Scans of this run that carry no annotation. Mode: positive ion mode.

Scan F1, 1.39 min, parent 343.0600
over 20%:
151.037,223.058,235.057,281.063,325.053,343.063
up to 20%:
215.016,221.042,275.111,293.148,297.060,311.157,325.091

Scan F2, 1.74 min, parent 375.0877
over 20%:
128.046,183.063,243.072,357.078,375.089
up to 20%:
110.035,111.044,130.825,144.066,167.062,169.047,199.058,225.061,227.021,229.032,271.078,282.870,313.089,321.663,329.084,343.098

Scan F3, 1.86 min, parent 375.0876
over 20%:
128.045,183.063,243.072,357.079,375.089
up to 20%:
110.035,169.047,199.057,225.062,227.022,229.032,260.085,265.820,313.089,329.084,343.063,343.100,369.116

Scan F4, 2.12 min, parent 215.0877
over 20%:
116.071,215.089
up to 20%:
121.065,127.087,155.082,183.063,186.991,197.092

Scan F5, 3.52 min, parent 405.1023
over 20%:
141.022,159.033,185.012,203.023,217.039,269.070,313.059
up to 20%:
167.002,187.028,199.028,221.033,225.080,235.049,245.033,251.059,263.045,327.075,331.068,345.086,387.127,405.098

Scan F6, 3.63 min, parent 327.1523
over 20%:
295.126,327.153
up to 20%:
151.037,159.033,199.021,203.023

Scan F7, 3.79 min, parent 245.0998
over 20%:
245.100
up to 20%:
84.960,111.044,113.057,141.022,151.076,155.032,159.033,164.131,177.043,185.012,187.028,199.028,203.023,205.039,217.039,221.033

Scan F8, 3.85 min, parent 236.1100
over 20%:
159.065,193.134
up to 20%:
101.059,117.055,129.054,158.118,181.134,190.123,201.076

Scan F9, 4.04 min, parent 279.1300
over 20%:
116.071,136.076,279.133
up to 20%:
91.054,97.028,114.055,119.049,147.044,244.090,262.107

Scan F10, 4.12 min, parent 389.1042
over 20%:
183.063,229.032,343.068,389.102
up to 20%:
166.963,178.962,203.052,209.078,257.098,259.113,271.077,293.089,299.069,329.081,357.076,371.093

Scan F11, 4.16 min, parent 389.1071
over 20%:
183.063,229.032,343.068,389.103
up to 20%:
166.963,178.962,213.072,257.098,259.114,271.079,293.089,329.082

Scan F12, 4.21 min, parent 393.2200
over 20%:
150.091,309.180,357.202
up to 20%:
86.096,164.107,182.117,196.097,196.134,198.112,210.112,212.128,216.123,230.138,231.171,263.176,321.181,339.192,375.214

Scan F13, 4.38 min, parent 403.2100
over 20%:
84.045,130.050,202.107
up to 20%:
184.097

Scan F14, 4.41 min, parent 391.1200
over 20%:
230.139,307.165,355.187,391.119
up to 20%:
86.096,96.044,116.071,118.086,149.023,164.107,190.143,194.118,203.022,210.111,211.108,212.127,217.037,227.022,229.154,233.062,242.102,245.034,248.149,275.042,275.110,301.087,355.148,373.197

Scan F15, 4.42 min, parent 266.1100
over 20%:
202.097,236.103,248.103,266.114
up to 20%:
124.039,190.098,220.108

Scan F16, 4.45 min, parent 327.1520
over 20%:
295.126,327.152
up to 20%:
204.018,238.071,258.065

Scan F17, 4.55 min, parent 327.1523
over 20%:
295.079,295.126,327.152
up to 20%:
126.055,166.050,237.122,249.120,267.083,283.128,304.090,309.091

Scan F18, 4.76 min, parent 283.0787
over 20%:
283.079
up to 20%:
84.081,133.084,169.046,197.129,219.110,227.029,265.119

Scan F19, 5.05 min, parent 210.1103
over 20%:
150.055,210.110
up to 20%:
94.065,101.060,116.966,122.060,123.966,144.961,151.038,151.113,164.071,178.086,192.065,192.102

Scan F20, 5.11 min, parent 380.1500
over 20%:
110.071,129.054,176.082,221.103,249.098,317.086,380.147
up to 20%:
83.958,109.028,111.044,127.039,129.018,141.018,143.034,150.119,155.034,171.029,204.077,286.030,299.077,312.896,317.052

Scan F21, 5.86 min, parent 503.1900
over 20%:
164.068,278.184,503.187
up to 20%:
86.096,171.076,190.084,242.114,339.199

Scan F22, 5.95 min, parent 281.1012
over 20%:
91.054,281.099
up to 20%:
81.034,85.029,97.028,99.044,105.070,109.028,127.039,137.060,181.097,209.092

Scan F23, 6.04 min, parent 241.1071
over 20%:
79.054,83.049,85.065,93.070,95.049,99.044,111.044,113.060,117.069,121.065,127.038,135.080,159.080,163.075,177.091,179.070,181.048,181.086,191.080,195.101,200.067,205.086,223.096
up to 20%:
85.028,97.064,133.064,149.096,169.048

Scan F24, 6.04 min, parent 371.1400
over 20%:
194.045,212.055
up to 20%:
98.060,177.022,222.040,299.072,353.173

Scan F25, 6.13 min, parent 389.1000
over 20%:
183.063,197.078,327.105,343.100,389.103
up to 20%:
86.096,101.059,111.044,229.031,371.093

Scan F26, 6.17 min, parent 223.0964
over 20%:
91.054,163.075,177.091,179.071,205.086,223.094
up to 20%:
79.054,93.070,105.070,107.049,107.085,109.028,117.070,119.016,121.064,131.085,133.065,135.044,135.080,145.064,149.060,149.097,151.075,159.080,161.059,181.085,187.075,205.050

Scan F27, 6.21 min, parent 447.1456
over 20%:
183.063,447.144
up to 20%:
86.096,215.015,229.030,241.104,253.065,255.083,278.321,287.074,313.087,313.122,329.082,339.066,357.079,375.088,377.002

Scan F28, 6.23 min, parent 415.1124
over 20%:
151.037,218.081,343.063,415.118
up to 20%:
86.097,153.052,169.047,199.057,215.016,221.042,223.058,239.052,239.089,240.060,241.067,253.068,281.063,285.095,287.073,297.057,299.072,315.102,325.053,325.125,343.105,355.137

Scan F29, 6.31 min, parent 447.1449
over 20%:
183.063,447.145
up to 20%:
86.097,97.028,150.006,169.047,199.056,205.218,215.016,229.032,239.052,241.105,253.069,255.083,284.090,287.074,300.092,301.116,313.088,329.082,357.079,375.090

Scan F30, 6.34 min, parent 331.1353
over 20%:
113.057,259.079,331.134
up to 20%:
83.049,86.097,89.093,101.060,111.044,128.070,129.054,131.070,151.000,169.010,170.118,172.097,199.058,241.068,259.055,284.177,288.025,299.137,301.113

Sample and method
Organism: Serratia plymuthica
Instrument: Q-Exactive
Preparation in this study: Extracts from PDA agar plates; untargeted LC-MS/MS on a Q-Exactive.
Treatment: monoculture
Medium: PDA agar
Study: Fusarium - Serratia Interaction
